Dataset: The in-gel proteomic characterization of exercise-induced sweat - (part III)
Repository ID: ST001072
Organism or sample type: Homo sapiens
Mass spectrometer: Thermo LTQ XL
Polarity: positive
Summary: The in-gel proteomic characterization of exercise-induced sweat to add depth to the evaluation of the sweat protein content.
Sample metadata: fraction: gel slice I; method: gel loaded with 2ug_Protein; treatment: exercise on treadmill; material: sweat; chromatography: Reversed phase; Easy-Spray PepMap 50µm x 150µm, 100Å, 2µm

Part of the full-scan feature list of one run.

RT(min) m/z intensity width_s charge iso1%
33.77 642.326 7.3e4 93 2 44
33.86 719.857 1.6e5 32 - -
33.86 750.851 1.0e5 62 - -
33.86 707.732 7.0e4 53 - -
33.97 719.382 6.4e4 30 - -
34.09 780.914 1.4e5 24 2 88
34.23 739.291 1.0e5 46 - -
34.37 703.322 1.4e5 32 - -
34.37 545.013 1.1e5 56 - -
34.37 523.031 1.1e5 48 - -
34.50 703.121 1.0e5 48 - -
34.63 690.712 9.9e4 24 3 70
34.63 721.629 8.7e4 31 1 48
34.76 701.371 2.6e5 31 2 48
34.76 721.879 2.0e5 31 2 50
34.76 722.130 1.5e5 31 - -
34.90 993.499 6.0e5 23 2 102
34.90 725.386 1.4e5 31 - -
34.90 662.668 8.7e4 23 3 71
34.90 725.720 7.3e4 38 - -
35.14 1035.465 3.0e5 22 2 117
35.26 699.355 1.1e5 39 - -
35.26 699.103 9.4e4 32 2 126
35.39 971.470 1.3e5 24 - -
35.39 801.060 9.7e4 32 - -
35.39 800.392 9.1e4 32 - -
35.53 704.869 7.6e4 31 2 84
35.80 805.924 4.7e6 23 2 85
35.80 1079.516 1.7e6 31 - -
35.80 642.385 1.6e6 23 2 67
35.80 842.506 7.1e5 23 - -
35.80 1038.580 4.8e5 23 1 51
35.80 1198.610 3.7e5 23 1 60
35.80 357.248 2.5e5 23 - -
35.80 816.914 2.4e5 23 2 77
35.80 413.238 1.6e5 23 - -
35.80 824.897 1.5e5 23 - -
35.80 442.264 1.3e5 39 - -
35.80 385.243 8.5e4 23 - -
35.80 1368.717 7.5e4 23 - -
35.80 817.900 7.0e4 23 - -
35.80 470.186 6.5e4 39 - -
35.91 682.838 1.6e6 23 2 74
35.91 1364.668 4.3e5 23 1 70
35.91 812.932 3.0e5 23 2 72
35.91 693.828 2.8e5 23 2 71
35.91 989.012 2.2e5 31 2 98
35.91 802.464 2.1e5 39 1 40
35.91 689.380 2.1e5 31 - -
35.91 1193.557 2.0e5 39 1 57
35.91 701.811 1.6e5 31 2 80
35.91 704.820 1.4e5 23 - -
35.91 694.812 8.5e4 31 2 78
35.91 676.294 7.1e4 23 - -
36.04 1050.504 5.8e5 24 2 101
36.18 708.870 3.3e5 24 2 46
36.18 708.620 2.3e5 24 2 99
36.18 944.491 1.3e5 24 3 177
36.18 832.439 8.0e4 24 2 74
36.18 798.372 6.8e4 24 1 33
36.31 956.429 4.1e5 23 1 27
36.44 761.729 7.7e5 24 3 126
36.44 961.499 2.0e5 24 1 55
36.44 1142.592 1.2e5 24 - -
36.44 1074.583 1.0e5 24 1 48
36.44 853.176 7.6e4 24 - -
36.44 605.302 7.2e4 24 - -
36.44 1143.092 6.6e4 24 - -
36.44 755.726 6.3e4 24 3 181
36.57 868.933 4.0e5 32 2 69
36.57 869.184 3.6e5 24 - -
36.57 761.371 3.4e5 24 - -
36.57 761.571 3.3e5 32 - -
36.57 761.771 2.2e5 24 1 8
36.57 761.973 1.3e5 24 - -
36.57 761.171 1.2e5 24 1 40
36.84 1904.797 9.0e4 33 - -
36.84 1904.045 7.8e4 41 1 59
36.84 1904.547 7.4e4 24 - -
36.84 893.470 7.3e4 41 - -
37.11 823.910 7.0e4 25 - -
37.25 815.413 9.1e4 25 1 46
37.39 1086.023 1.9e6 25 2 114
37.39 1207.574 3.0e5 32 - -
37.39 1097.515 2.5e5 25 - -
37.39 1110.532 1.2e5 25 - -
37.52 851.210 8.3e4 32 - -
37.52 1007.458 6.5e4 32 1 52
37.67 961.659 1.8e6 51 - -
37.67 961.459 1.8e6 51 - -
37.67 961.258 1.2e6 51 1 42
37.67 721.878 2.1e5 44 - -
37.67 1201.822 2.1e5 51 - -
37.67 722.130 2.0e5 32 - -
37.67 721.629 9.4e4 32 - -
37.67 722.379 7.8e4 44 - -
37.67 1094.494 7.8e4 61 - -
37.67 597.282 7.5e4 68 - -
37.67 962.169 6.4e4 48 - -
37.79 762.393 2.9e5 36 - -
37.79 762.727 1.7e5 36 - -
37.79 1202.071 1.1e5 51 - -
37.79 763.060 7.3e4 30 - -
37.92 745.167 1.5e6 27 1 7
37.92 745.367 1.5e6 27 - -
37.92 745.567 1.1e6 27 - -
37.92 931.458 1.0e6 27 1 6
37.92 931.207 9.6e5 27 2 80
37.92 744.966 6.8e5 27 1 49
37.92 745.768 5.7e5 27 - -
37.92 930.956 4.7e5 27 - -
37.92 931.959 4.5e5 20 - -
37.92 832.895 1.3e5 20 2 99
37.92 879.425 1.2e5 35 2 124
37.92 814.904 1.1e5 36 2 84
37.92 925.945 1.0e5 27 2 92
37.92 664.341 9.1e4 36 2 71
37.92 1214.593 8.3e4 20 1 60
37.92 748.570 6.2e4 27 - -
37.92 617.631 6.2e4 35 3 68
38.02 627.851 7.1e6 20 2 73
38.02 1254.695 2.2e6 20 - -
38.02 944.564 1.5e6 20 1 51
38.02 961.859 1.3e6 51 1 4
38.02 962.059 9.4e5 59 - -
38.02 730.432 9.1e5 20 1 36
38.02 412.185 6.6e5 20 - -
38.02 843.516 6.1e5 20 1 40
38.02 646.824 5.1e5 20 2 73
38.02 638.841 4.9e5 20 2 76
38.02 375.223 4.8e5 20 - -
38.02 488.306 3.8e5 20 - -
38.02 601.390 3.8e5 20 - -
38.02 618.846 3.7e5 20 - -
38.02 1107.627 3.3e5 20 1 52
38.02 639.828 2.7e5 20 2 63
38.02 457.264 2.0e5 20 - -
38.02 767.395 1.9e5 20 - -
38.02 991.657 9.1e4 27 - -
38.02 798.514 9.0e4 20 - -
38.02 958.053 6.3e4 67 - -
38.02 748.370 6.2e4 27 - -
38.12 984.870 5.0e5 28 - -
38.12 984.670 4.7e5 22 - -
38.12 984.469 3.8e5 22 - -
38.12 985.270 3.0e5 22 - -
38.12 962.460 2.9e5 51 - -
38.12 962.659 1.3e5 51 - -
38.12 795.061 8.6e4 22 3 102
38.12 967.260 6.5e4 59 - -
38.12 1242.598 6.4e4 29 - -
38.25 712.181 8.4e4 31 - -
38.25 711.981 8.1e4 37 - -
38.25 711.781 6.5e4 37 - -
38.25 967.659 6.4e4 66 1 33
38.38 958.656 1.0e5 39 - -
38.38 1205.826 8.7e4 89 - -
38.51 964.462 1.6e6 65 1 7
38.51 964.261 1.4e6 57 1 18
38.51 964.662 1.2e6 73 - -
38.51 964.061 9.9e5 48 1 44
38.51 964.861 7.8e5 73 - -
38.51 1203.908 3.8e5 39 3 113
38.51 963.861 3.6e5 40 - -
38.51 839.441 2.5e5 32 2 50
38.51 839.693 2.2e5 32 - -
38.51 835.938 1.9e5 32 - -
38.51 903.183 1.3e5 32 2 88
38.51 835.687 1.1e5 32 2 161
38.51 839.191 9.8e4 32 1 77
38.51 835.439 9.5e4 23 - -
38.51 1015.068 8.9e4 40 1 27
38.51 1015.269 6.6e4 65 - -
38.51 1015.470 6.5e4 32 - -
38.51 1015.669 6.4e4 57 - -
38.64 704.871 2.0e5 24 2 50
38.64 704.620 1.8e5 24 2 110
38.64 939.159 8.2e4 24 3 180
38.64 958.254 6.2e4 60 1 74
38.77 987.673 4.5e5 33 - -
38.77 987.472 3.6e5 41 - -
38.77 987.872 3.4e5 57 - -
38.77 1134.031 3.4e5 33 - -
38.77 987.272 3.2e5 25 1 42
38.77 988.073 2.0e5 49 - -
38.91 767.415 1.1e5 25 2 84
39.05 1205.576 1.5e5 81 - -
39.19 994.661 1.4e5 65 - -
39.19 995.061 1.2e5 65 - -
39.19 1018.072 1.0e5 33 - -
39.19 995.261 9.7e4 81 - -
39.19 1017.872 8.9e4 41 1 37
39.19 1018.272 8.1e4 57 - -
39.33 730.884 8.0e4 24 - -
39.46 835.443 1.5e6 24 2 66
39.46 831.939 8.9e5 32 2 69
39.46 832.190 8.8e5 32 - -
39.46 835.192 8.4e5 24 2 160
39.46 831.689 5.3e5 32 1 68
39.46 1008.541 1.8e5 24 2 119
